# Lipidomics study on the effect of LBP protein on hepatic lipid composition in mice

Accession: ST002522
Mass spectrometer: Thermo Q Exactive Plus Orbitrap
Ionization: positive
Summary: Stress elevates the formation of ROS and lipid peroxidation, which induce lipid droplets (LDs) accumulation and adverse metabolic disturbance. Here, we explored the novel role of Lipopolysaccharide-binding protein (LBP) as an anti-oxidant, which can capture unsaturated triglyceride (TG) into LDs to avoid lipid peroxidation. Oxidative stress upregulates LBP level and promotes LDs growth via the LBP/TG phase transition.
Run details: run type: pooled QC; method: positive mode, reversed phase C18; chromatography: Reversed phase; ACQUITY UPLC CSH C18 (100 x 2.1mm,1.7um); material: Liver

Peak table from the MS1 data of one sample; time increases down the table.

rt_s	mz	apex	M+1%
965	1454.0159	6.0e6	118
965	223.9366	4.8e6	-
965	223.6928	4.7e6	-
965	999.8212	4.0e6	-
965	1028.8701	3.9e6	72
965	223.9436	2.9e6	-
965	958.7883	2.8e6	38
965	1727.4214	1.6e6	-
965	242.9452	1.5e6	-
965	962.8782	8.5e5	-
966	573.4901	1.0e7	46
966	211.1820	9.3e6	17
966	211.4328	6.0e6	-
966	211.1885	5.9e6	-
966	827.7158	4.3e6	56
966	236.1895	4.3e6	-
966	862.7509	4.1e6	58
966	901.8019	3.7e6	-
966	211.4392	3.5e6	-
966	865.6715	2.2e6	52
966	1480.0301	2.0e6	-
966	1024.8300	1.0e6	-
967	1497.0557	6.8e6	75
967	627.5380	2.8e6	-
968	217.9368	1.1e7	-
968	853.7309	6.5e6	-
968	891.6868	4.8e6	51
968	1728.4316	1.4e6	170
968	1753.4323	1.3e6	-
969	217.6927	9.4e6	-
969	871.6609	6.5e6	-
969	217.9435	5.4e6	-
969	871.6815	4.1e6	-
969	1723.4795	2.3e6	-
970	978.8507	9.8e6	64
970	1022.8214	2.6e6	-
970	549.4897	2.4e6	-
972	977.8383	5.3e6	-
972	914.7803	3.1e6	-
972	957.8579	3.0e6	-
972	1749.4928	2.4e6	-
974	230.4476	1.2e7	-
974	1016.8693	6.6e6	61
974	1030.8843	5.2e6	-
974	236.6936	5.0e6	-
974	576.5090	4.8e6	-
974	236.9444	3.7e6	-
974	236.7008	3.6e6	-
974	236.9516	3.4e6	-
974	961.8040	3.0e6	69
974	597.4910	2.8e6	-
974	941.7042	2.2e6	-
975	875.7728	2.6e6	-
975	942.7065	2.2e6	-
975	218.1938	2.1e6	-
976	870.6580	1.0e7	-
976	926.8147	9.0e6	57
976	806.7261	8.9e6	51
976	870.6781	8.1e6	-
976	854.7354	5.2e6	-
976	870.8862	3.3e6	-
976	870.2913	1.7e6	-
976	895.8132	1.7e6	-
978	943.8497	3.2e6	-
978	978.7640	2.2e6	-
978	894.8058	1.5e6	-
979	913.8070	2.4e6	-
979	295.2279	1.7e6	-
980	996.8064	7.4e6	-
980	1447.0424	4.3e6	73
980	953.7560	3.4e6	64
980	578.5250	2.8e6	-
981	1032.9004	2.1e6	-
981	1018.8812	1.9e6	-
982	230.9443	1.1e7	-
982	230.9516	5.2e6	-
982	938.8121	2.9e6	-
983	224.4476	1.1e7	-
983	230.7008	7.9e6	-
983	879.7429	7.3e6	67
983	905.7621	4.5e6	75
983	917.7035	3.5e6	-
983	897.2593	3.4e6	-
985	890.8239	1.2e7	-
986	205.1822	9.1e6	-
986	904.8348	9.0e6	-
986	205.4333	4.8e6	-
986	864.7654	3.3e6	-
991	928.8357	9.1e6	54
991	873.2560	6.3e6	-
992	270.2308	4.5e6	-
993	237.1979	4.6e6	-
993	224.1903	4.5e6	-
994	301.5484	1.0e7	-
994	230.9516	9.2e6	-
995	898.8933	1.1e7	-
997	1000.8369	5.9e6	76
997	871.7592	5.1e6	-
997	920.7733	4.9e6	-
997	963.8225	2.6e6	-
998	215.1901	9.0e6	-
998	215.4410	5.8e6	-
999	955.7763	7.0e6	-
999	980.8660	6.6e6	-
999	221.6941	4.8e6	-
999	237.7018	4.7e6	-
999	1034.9152	4.0e6	-
999	1020.9016	3.7e6	-
999	237.9528	2.7e6	-
1000	907.7773	8.4e6	76
1000	231.4557	8.3e6	-
1000	945.7318	2.6e6	-
1001	625.5220	7.0e6	-
1001	884.8461	6.9e6	84
1001	899.2751	5.5e6	-
1001	971.8824	3.9e6	-
1002	301.5426	9.9e6	-
1002	832.8150	9.5e6	-
1002	1002.8461	2.8e6	-
1003	858.8300	1.2e7	66
1003	939.8195	8.0e6	47
1003	841.8219	2.7e6	-
1007	219.4468	3.8e6	-
1008	875.9205	1.2e7	-
1008	551.5043	6.0e6	-
1009	874.3178	7.9e6	-
1011	881.7491	6.8e6	-
1011	225.4556	1.1e7	-
1011	938.8185	1.0e7	59
1011	225.9510	2.1e6	-
1012	627.5381	1.0e7	33
1012	887.7918	4.6e6	-
1012	1783.5738	3.2e6	137
1012	237.7024	2.5e6	-
1014	1002.8549	4.6e6	76
1015	956.8567	9.1e6	47
1015	231.9597	8.2e6	-
1015	215.9513	4.9e6	-
1015	847.7629	4.7e6	-
1015	238.2126	2.5e6	-
1015	967.8471	2.1e6	-
1016	215.9448	8.8e6	-
1016	215.7005	7.6e6	-
1016	909.7951	6.7e6	71
1016	982.8811	5.8e6	-
1016	1771.5730	4.8e6	-
1016	922.7871	4.4e6	-
1016	896.7728	3.6e6	-
1016	383.3323	3.6e6	-
1016	222.4552	2.6e6	-
1016	919.8553	2.5e6	-
1017	926.7341	5.2e6	-
1017	222.2047	4.6e6	-
1018	222.1979	1.2e7	20
1018	222.4488	7.8e6	-
1018	871.7727	3.2e6	-
1018	228.7024	2.0e6	-
1019	957.7916	1.1e7	62
1019	846.7581	7.7e6	-
1019	1022.9164	6.5e6	78
1019	1036.9315	6.1e6	69
1019	238.2054	5.3e6	-
1019	894.8667	4.6e6	-
1019	1005.8703	4.3e6	-
1019	238.4565	3.8e6	-
1019	923.7926	3.4e6	-
1019	965.8392	2.5e6	-
1020	868.8511	1.2e7	62
1020	998.9084	5.7e6	-
1023	859.7774	1.0e7	84
1023	339.2904	4.0e6	-
1025	212.9507	5.0e6	-
1025	907.8406	4.3e6	-
1025	920.8678	1.2e7	61
1025	212.6935	1.1e7	-
1025	212.7000	6.8e6	-
1025	212.9446	6.4e6	-
1025	219.9504	2.9e6	-
1026	1683.5393	9.8e6	104
1026	552.5085	8.9e6	-
1026	313.2747	2.7e6	-
1027	225.9591	8.9e6	-
1027	575.5055	8.0e6	-
1027	601.5211	7.0e6	-
1027	778.7682	7.0e6	73
1027	885.7927	6.7e6	-
1028	752.7523	6.6e6	-
1028	629.5537	5.2e6	60
1028	1788.6039	3.6e6	-
1028	206.1905	2.5e6	-
1028	1720.4706	8.8e6	-
1029	232.2053	1.0e7	-
1029	998.9148	9.6e6	71
1029	875.8629	8.1e6	-
1029	914.8172	7.6e6	-
1029	232.4563	6.2e6	-
1029	894.8507	3.8e6	-
1029	232.2123	3.8e6	-
1030	940.8344	9.1e6	70
1030	1012.9320	8.6e6	70
